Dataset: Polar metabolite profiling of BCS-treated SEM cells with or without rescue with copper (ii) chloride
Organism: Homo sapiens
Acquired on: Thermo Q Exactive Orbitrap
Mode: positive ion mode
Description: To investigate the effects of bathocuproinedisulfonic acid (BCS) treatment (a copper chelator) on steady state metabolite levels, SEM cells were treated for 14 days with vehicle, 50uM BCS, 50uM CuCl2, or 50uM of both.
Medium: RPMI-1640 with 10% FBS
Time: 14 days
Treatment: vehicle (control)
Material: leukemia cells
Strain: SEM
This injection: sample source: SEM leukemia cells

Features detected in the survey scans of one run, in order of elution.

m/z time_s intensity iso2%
107.065 575 2.5e5 -
245.006 575 1.8e5 -
100.087 575 1.6e5 -
120.056 575 1.5e5 -
294.116 575 1.3e5 -
395.993 575 1.3e5 -
227.102 577 2.3e5 -
194.085 577 2.1e5 -
213.094 577 1.5e5 -
100.039 577 1.4e5 -
399.127 578 6.9e5 -
353.107 578 4.6e5 -
284.032 578 4.4e5 -
191.164 578 3.6e5 -
375.089 578 2.4e5 -
421.109 578 2.4e5 -
506.256 578 1.4e5 -
270.148 580 7.6e5 -
184.091 580 5.8e5 -
173.165 580 1.4e5 -
339.107 581 7.0e5 -
263.054 581 7.0e5 -
367.157 581 5.8e5 -
184.139 581 5.6e5 -
182.866 581 4.6e5 -
307.575 581 2.1e5 -
149.117 581 2.0e5 -
516.151 581 1.7e5 -
111.055 581 1.7e5 -
109.101 581 9.0e4 -
185.291 583 4.3e5 -
71.073 583 3.5e5 -
156.042 583 3.2e5 -
297.587 583 2.9e5 -
421.334 583 1.9e5 -
438.219 583 1.4e5 -
166.026 583 1.2e5 -
88.112 584 4.7e5 -
207.059 584 3.7e5 -
449.087 584 3.5e5 -
